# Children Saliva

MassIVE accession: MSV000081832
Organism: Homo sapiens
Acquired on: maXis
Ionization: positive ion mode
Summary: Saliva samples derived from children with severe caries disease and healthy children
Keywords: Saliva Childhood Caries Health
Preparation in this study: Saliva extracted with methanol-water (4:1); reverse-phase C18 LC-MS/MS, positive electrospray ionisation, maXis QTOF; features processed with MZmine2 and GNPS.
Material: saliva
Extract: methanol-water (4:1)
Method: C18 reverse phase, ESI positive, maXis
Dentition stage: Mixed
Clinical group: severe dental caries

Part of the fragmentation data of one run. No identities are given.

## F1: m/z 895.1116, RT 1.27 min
427.2713 : 15, 439.9963 : 16, 461.9886 : 14, 583.9536 : 13, 635.9530 : 16, 642.0977 : 13, 654.6854 : 14, 695.9879 : 14, 798.7397 : 16, 807.9933 : 100, 809.0229 : 20, 839.3766 : 11, 850.0428 : 42, 850.1742 : 15

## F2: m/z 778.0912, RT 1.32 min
203.0193 : 21, 301.1482 : 36, 357.9526 : 18, 362.0476 : 50, 388.8436 : 29, 432.9963 : 19, 449.9572 : 26, 618.0693 : 22, 643.9666 : 25, 675.9894 : 19, 693.9943 : 100, 694.9761 : 27, 695.9614 : 5, 737.0224 : 23

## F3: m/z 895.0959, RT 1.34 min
243.1800 : 14, 507.8021 : 14, 515.1955 : 11, 569.7473 : 9, 579.4422 : 16, 612.8873 : 21, 644.6411 : 25, 675.9729 : 13, 676.9692 : 15, 692.2236 : 18, 808.0245 : 100, 808.9876 : 14, 850.0399 : 56, 851.0528 : 20

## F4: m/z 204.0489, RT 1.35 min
161.0914 : 6, 163.9384 : 21, 176.9656 : 9, 181.9527 : 8, 184.9564 : 8, 186.9557 : 27, 187.0206 : 52, 187.9581 : 8, 188.0211 : 8, 204.0472 : 100

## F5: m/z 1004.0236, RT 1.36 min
191.0028 : 23, 256.1118 : 12, 301.1369 : 14, 446.7991 : 18, 566.2756 : 18, 582.1378 : 14, 585.8669 : 19, 798.0931 : 14, 944.0010 : 100, 944.9884 : 21, 952.5386 : 18, 958.3351 : 19, 985.0641 : 13, 1001.9597 : 12

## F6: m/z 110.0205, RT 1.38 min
82.9962 : 47, 87.0010 : 41, 97.9340 : 45, 98.0127 : 62, 99.0136 : 76, 110.0227 : 100

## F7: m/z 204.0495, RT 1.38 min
104.0727 : 8, 117.9376 : 10, 128.9478 : 7, 141.9324 : 8, 144.9663 : 9, 158.0028 : 7, 163.9471 : 8, 167.0019 : 8, 172.0636 : 7, 185.0191 : 10, 186.1118 : 21, 186.9600 : 20, 187.0247 : 60, 204.0470 : 100

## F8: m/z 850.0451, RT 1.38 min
227.9270 : 8, 278.9655 : 8, 317.9383 : 7, 451.9521 : 12, 563.9801 : 8, 615.9876 : 7, 656.9673 : 7, 675.9758 : 17, 676.9737 : 9, 717.0416 : 7, 722.9590 : 7, 807.9956 : 100, 809.0051 : 29, 850.0488 : 28

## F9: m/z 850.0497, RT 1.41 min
228.1240 : 6, 319.9407 : 5, 321.9309 : 5, 470.8547 : 5, 523.9626 : 6, 543.9574 : 5, 561.9890 : 5, 591.9338 : 5, 603.6941 : 6, 675.9876 : 6, 695.9812 : 6, 807.9955 : 100, 809.0090 : 12, 850.0608 : 42

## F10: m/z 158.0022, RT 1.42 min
95.9766 : 16, 97.9672 : 6, 106.9895 : 56, 114.9694 : 27, 116.9750 : 100, 125.0039 : 31, 139.9575 : 19, 141.0498 : 28, 141.9592 : 52, 146.9656 : 22, 153.9538 : 35, 158.0021 : 78

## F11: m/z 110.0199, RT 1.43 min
77.9992 : 48, 87.0037 : 100, 96.0099 : 39, 99.0110 : 48, 99.9467 : 11, 110.0188 : 33

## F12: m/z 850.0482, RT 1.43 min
166.0320 : 9, 228.2206 : 8, 259.9366 : 7, 349.9901 : 7, 419.0311 : 7, 419.3692 : 9, 572.0058 : 7, 657.0059 : 7, 675.9853 : 8, 678.8097 : 6, 716.7066 : 10, 808.0081 : 100, 808.9987 : 15, 850.0505 : 46

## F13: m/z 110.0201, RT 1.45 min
81.9386 : 84, 87.0016 : 88, 90.9882 : 100, 99.0112 : 77, 110.0212 : 93

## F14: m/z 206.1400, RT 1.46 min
117.9361 : 37, 141.9584 : 37, 159.9788 : 25, 164.9440 : 15, 186.9539 : 100, 187.9728 : 26, 189.0096 : 34, 189.0676 : 27

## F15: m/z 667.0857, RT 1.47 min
165.9443 : 4, 204.9715 : 6, 289.9410 : 5, 324.1992 : 4, 331.9471 : 4, 352.9343 : 5, 393.9711 : 5, 540.0204 : 11, 557.9708 : 6, 558.0009 : 5, 622.0288 : 100, 623.0342 : 14, 627.0385 : 4

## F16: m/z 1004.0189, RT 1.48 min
168.0667 : 13, 310.9546 : 15, 360.7731 : 16, 569.6758 : 13, 627.4910 : 24, 698.9780 : 12, 724.6839 : 16, 746.8552 : 13, 774.1428 : 8, 851.5267 : 9, 943.9811 : 100, 944.9841 : 22, 946.0196 : 12, 955.2785 : 11

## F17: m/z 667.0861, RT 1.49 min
227.9255 : 5, 289.9368 : 5, 334.9383 : 6, 353.9474 : 5, 411.9775 : 4, 416.9668 : 4, 477.9915 : 5, 522.0027 : 4, 540.0033 : 11, 558.0032 : 4, 622.0274 : 100, 622.0887 : 10, 623.0280 : 13, 623.0967 : 4

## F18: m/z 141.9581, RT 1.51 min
83.0869 : 60, 95.0848 : 12, 98.9537 : 64, 113.9760 : 90, 115.9771 : 50, 116.9764 : 73, 124.9558 : 100, 127.9759 : 53, 130.9712 : 82, 132.9758 : 55, 138.9810 : 68, 141.9556 : 78

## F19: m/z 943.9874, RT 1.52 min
354.8718 : 7, 393.2938 : 14, 480.8754 : 11, 534.8294 : 14, 681.6541 : 10, 688.7859 : 13, 732.5505 : 9, 736.8823 : 13, 755.8765 : 6, 808.7895 : 9, 943.9949 : 100

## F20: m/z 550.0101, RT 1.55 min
231.9942 : 20, 232.9148 : 21, 342.9187 : 27, 342.9532 : 23, 354.9988 : 18, 371.0641 : 16, 431.2841 : 21, 474.9047 : 18, 525.9984 : 24, 527.0023 : 100, 527.5017 : 46, 538.0059 : 27, 538.4957 : 40, 539.4910 : 19

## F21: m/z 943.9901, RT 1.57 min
446.7634 : 13, 483.8256 : 13, 625.1429 : 10, 711.8362 : 16, 773.4480 : 21, 799.9903 : 11, 808.0312 : 8, 861.5297 : 3, 870.3314 : 22, 900.0443 : 17, 912.0109 : 13, 943.9921 : 100

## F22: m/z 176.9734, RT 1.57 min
106.9907 : 14, 116.9766 : 16, 125.0041 : 13, 125.9845 : 7, 128.9512 : 9, 132.0046 : 12, 132.1334 : 5, 140.0879 : 6, 150.0143 : 5, 153.9380 : 8, 153.9637 : 6, 158.0031 : 100, 159.0009 : 7, 159.0856 : 11

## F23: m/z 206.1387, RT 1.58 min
76.0755 : 8, 126.0874 : 8, 128.9404 : 7, 145.9285 : 13, 146.9635 : 8, 163.9401 : 13, 165.0449 : 7, 166.9770 : 8, 170.1142 : 7, 178.9963 : 9, 186.9544 : 32, 187.9797 : 7, 188.0352 : 9, 206.1409 : 100

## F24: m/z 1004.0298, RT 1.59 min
143.0512 : 18, 337.9570 : 15, 605.0257 : 12, 801.1949 : 19, 921.2986 : 18, 929.6887 : 9, 943.9880 : 100, 945.0222 : 20, 983.9556 : 6

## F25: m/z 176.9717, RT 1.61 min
88.9805 : 11, 103.0718 : 17, 106.9924 : 35, 115.9779 : 12, 116.9758 : 40, 125.0027 : 25, 131.9970 : 16, 133.8688 : 10, 135.9434 : 12, 146.9582 : 13, 150.0147 : 13, 158.0021 : 100, 158.9569 : 25, 159.9676 : 10

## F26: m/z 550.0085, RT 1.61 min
115.9614 : 13, 234.9085 : 12, 282.0471 : 12, 297.0490 : 19, 329.9749 : 18, 436.1330 : 14, 508.0129 : 12, 522.2407 : 11, 526.9961 : 100, 527.4887 : 46, 528.4879 : 9, 532.0587 : 9, 537.5138 : 10, 538.5204 : 19

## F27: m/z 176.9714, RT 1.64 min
96.9602 : 9, 106.9913 : 38, 116.9775 : 12, 132.0024 : 22, 134.9904 : 14, 150.0107 : 7, 151.0226 : 8, 153.0378 : 18, 158.0030 : 100, 158.9638 : 9, 159.0078 : 10, 173.0291 : 13, 176.9685 : 7

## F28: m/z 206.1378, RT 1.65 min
102.0601 : 16, 115.9169 : 11, 118.9404 : 17, 128.9505 : 12, 131.9313 : 13, 143.1101 : 18, 145.0078 : 12, 161.0974 : 13, 163.9404 : 13, 166.9582 : 13, 186.9572 : 29, 188.0348 : 15, 189.0271 : 30, 206.1352 : 100

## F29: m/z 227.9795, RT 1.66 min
113.1003 : 19, 115.9763 : 21, 141.9616 : 26, 142.9701 : 21, 145.9274 : 22, 153.0913 : 19, 163.9320 : 13, 181.9507 : 11, 182.1185 : 18, 186.9561 : 100, 203.9652 : 18, 204.9677 : 28, 227.9828 : 22

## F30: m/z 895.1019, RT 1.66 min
236.9692 : 30, 259.0517 : 23, 353.9018 : 19, 480.9293 : 11, 501.0036 : 18, 544.9549 : 13, 563.9642 : 14, 592.9429 : 17, 655.9608 : 13, 807.8880 : 19, 808.0029 : 100, 809.0071 : 39, 850.0411 : 51, 851.0468 : 14

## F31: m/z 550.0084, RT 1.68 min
117.9584 : 26, 224.9841 : 30, 277.9223 : 22, 282.9154 : 28, 285.9081 : 39, 297.0293 : 45, 310.9434 : 30, 355.9824 : 24, 422.9099 : 37, 456.8676 : 40, 476.9521 : 28, 526.9862 : 100, 527.4781 : 56, 538.5039 : 47

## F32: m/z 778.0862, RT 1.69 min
185.9482 : 35, 248.9164 : 40, 437.9583 : 22, 483.1389 : 24, 500.9173 : 13, 562.9838 : 16, 579.9825 : 16, 626.0804 : 15, 671.8791 : 13, 693.9850 : 100, 695.0418 : 40, 736.0366 : 15, 737.0507 : 17, 778.0779 : 59

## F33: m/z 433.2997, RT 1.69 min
164.9842 : 37, 179.0022 : 100, 179.9990 : 29, 180.9788 : 38, 192.0407 : 45, 197.0058 : 60, 213.0137 : 49, 264.0973 : 37, 267.0979 : 33, 297.9276 : 35, 319.0628 : 32, 383.0080 : 42, 405.2538 : 34, 415.0302 : 43

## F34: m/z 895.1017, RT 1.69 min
258.9167 : 17, 414.4080 : 19, 543.9571 : 20, 561.9767 : 11, 563.9600 : 13, 675.9861 : 18, 749.1497 : 15, 807.9982 : 100, 810.0685 : 19, 838.9422 : 12, 850.0478 : 51, 851.0594 : 50, 851.9623 : 19, 884.4460 : 19

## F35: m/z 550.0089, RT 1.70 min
115.9701 : 27, 151.9815 : 24, 321.9276 : 22, 405.1412 : 29, 416.7359 : 25, 442.1544 : 24, 455.9516 : 23, 487.8704 : 22, 508.9792 : 32, 509.0136 : 28, 526.9851 : 100, 527.4825 : 24, 527.5184 : 25, 550.0037 : 40

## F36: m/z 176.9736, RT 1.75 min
97.9675 : 11, 106.9904 : 46, 114.9704 : 16, 125.0038 : 15, 128.9496 : 23, 132.0038 : 31, 158.0027 : 100, 158.9557 : 8, 159.0033 : 23, 159.9710 : 19, 160.1905 : 7, 166.0452 : 19

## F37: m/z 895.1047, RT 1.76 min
242.9475 : 13, 261.9947 : 14, 271.0305 : 21, 431.9243 : 14, 543.9354 : 15, 563.1055 : 12, 564.9269 : 15, 676.0120 : 27, 793.9874 : 13, 808.0054 : 100, 809.0114 : 24, 817.1438 : 15, 850.0527 : 82, 851.0309 : 25

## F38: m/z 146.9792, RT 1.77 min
108.9531 : 12, 123.9700 : 26, 124.0181 : 16, 128.9524 : 14, 130.0055 : 100, 146.9814 : 35

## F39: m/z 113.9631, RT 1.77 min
97.9714 : 32, 113.9653 : 100

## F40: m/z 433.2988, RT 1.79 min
164.9897 : 23, 179.0034 : 61, 198.9758 : 26, 210.9907 : 15, 220.0263 : 8, 220.8807 : 21, 229.8087 : 8, 231.0116 : 13, 247.0103 : 35, 285.0901 : 22, 322.9241 : 28, 327.1921 : 18, 330.1379 : 14, 433.2949 : 100

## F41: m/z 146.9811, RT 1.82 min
105.9560 : 31, 114.9710 : 19, 119.8615 : 13, 119.9674 : 21, 123.9634 : 40, 129.0693 : 41, 130.0079 : 100, 131.9371 : 12

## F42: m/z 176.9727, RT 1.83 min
106.9801 : 12, 108.9852 : 15, 117.9379 : 11, 125.0312 : 11, 128.9502 : 12, 130.0035 : 19, 131.9743 : 8, 132.0025 : 6, 140.1057 : 7, 150.0133 : 9, 158.0023 : 100, 158.9553 : 9, 160.0780 : 7

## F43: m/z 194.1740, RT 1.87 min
107.9598 : 84, 130.9688 : 100, 148.9390 : 82, 150.9374 : 96, 169.9539 : 59, 170.9822 : 64

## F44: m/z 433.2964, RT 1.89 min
178.9980 : 14, 194.9982 : 13, 195.9963 : 12, 196.9926 : 19, 214.9839 : 38, 272.9087 : 20, 282.1028 : 20, 303.2707 : 19, 329.1700 : 12, 344.9129 : 16, 350.2027 : 16, 355.2007 : 17, 375.0664 : 17, 433.2944 : 100

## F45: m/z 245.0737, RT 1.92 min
134.9891 : 13, 167.0150 : 20, 178.9476 : 11, 184.9421 : 13, 187.0230 : 44, 200.0582 : 11, 204.0493 : 100, 205.0765 : 4, 228.0453 : 22

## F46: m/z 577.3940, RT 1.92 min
224.9907 : 42, 239.0004 : 61, 239.9827 : 46, 255.0045 : 100, 311.0855 : 40, 325.0781 : 37, 326.0755 : 51, 340.1088 : 38, 343.1065 : 39, 389.8745 : 41, 406.7899 : 46, 438.8165 : 46, 567.4937 : 57, 568.0665 : 89

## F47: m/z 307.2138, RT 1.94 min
121.0166 : 28, 171.0196 : 18, 171.0972 : 4, 205.1135 : 23, 235.8729 : 15, 239.1145 : 15, 242.0912 : 9, 268.1064 : 13, 289.2996 : 13, 307.2120 : 100

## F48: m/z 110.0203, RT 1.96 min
89.5082 : 11, 96.0147 : 8, 98.5108 : 100, 99.0084 : 25, 107.5176 : 10, 110.0195 : 32

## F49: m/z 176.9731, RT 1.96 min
106.9946 : 36, 108.9985 : 16, 114.9744 : 25, 116.9766 : 53, 116.9991 : 18, 117.9370 : 26, 125.0015 : 21, 135.9406 : 18, 141.1091 : 19, 146.9649 : 26, 150.0127 : 37, 158.0013 : 100, 158.9612 : 21, 171.0211 : 23

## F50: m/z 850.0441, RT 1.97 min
226.1025 : 13, 247.9334 : 12, 299.9261 : 22, 317.9333 : 12, 348.9722 : 11, 387.0920 : 13, 411.9787 : 11, 414.9945 : 14, 432.9409 : 19, 635.9904 : 13, 675.9898 : 26, 808.0002 : 100, 809.0002 : 34, 850.0439 : 55

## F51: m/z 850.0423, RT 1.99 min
227.9296 : 7, 240.2964 : 6, 246.9273 : 10, 317.0748 : 11, 563.9546 : 5, 583.9695 : 10, 592.0408 : 7, 675.9760 : 9, 679.0426 : 8, 759.0582 : 6, 789.9991 : 9, 790.9836 : 6, 807.9990 : 100, 808.9899 : 22

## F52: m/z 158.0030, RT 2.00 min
86.0612 : 16, 106.9729 : 12, 106.9906 : 56, 113.0600 : 11, 114.0915 : 13, 114.9672 : 19, 116.9740 : 26, 124.9996 : 26, 128.1230 : 8, 128.9588 : 14, 129.9785 : 10, 139.9660 : 17, 145.9398 : 11, 158.0018 : 100

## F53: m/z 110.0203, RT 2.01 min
78.0006 : 47, 86.0050 : 38, 87.0047 : 62, 90.0100 : 47, 99.0124 : 100, 110.0187 : 21

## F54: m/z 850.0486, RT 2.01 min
212.9133 : 6, 235.9677 : 7, 348.9627 : 7, 427.1391 : 7, 452.9324 : 7, 453.0677 : 7, 471.9548 : 9, 543.9698 : 14, 583.9874 : 9, 791.9980 : 6, 802.1050 : 6, 808.0061 : 100, 809.0097 : 28, 850.0419 : 29

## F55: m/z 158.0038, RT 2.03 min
106.9920 : 100, 107.1157 : 6, 114.0915 : 18, 116.9751 : 87, 121.0630 : 21, 124.9669 : 19, 125.0035 : 26, 128.9496 : 33, 138.9852 : 16, 141.9601 : 11, 146.9664 : 28, 158.0018 : 56

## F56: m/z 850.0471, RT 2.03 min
246.9251 : 6, 277.1444 : 7, 319.9354 : 20, 368.9748 : 6, 431.9675 : 6, 563.9633 : 13, 583.0873 : 8, 675.9724 : 14, 687.6735 : 6, 736.0406 : 7, 789.6310 : 9, 807.9992 : 100, 809.0000 : 19, 850.0539 : 19

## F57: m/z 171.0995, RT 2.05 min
97.0676 : 14, 114.9674 : 9, 130.0070 : 32, 130.0859 : 13, 148.9784 : 7, 149.9421 : 9, 150.0351 : 18, 171.0991 : 100

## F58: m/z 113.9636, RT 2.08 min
113.0335 : 9, 113.9621 : 40, 114.0912 : 100

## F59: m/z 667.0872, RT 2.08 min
228.9135 : 5, 265.9398 : 4, 269.9962 : 5, 285.9569 : 5, 287.9592 : 6, 429.1949 : 5, 455.9827 : 13, 477.9897 : 8, 530.9116 : 4, 532.9608 : 4, 558.0279 : 5, 622.0279 : 100, 623.0370 : 17, 624.0319 : 4

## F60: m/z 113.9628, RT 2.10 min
96.9543 : 46, 108.9569 : 43, 113.9609 : 100
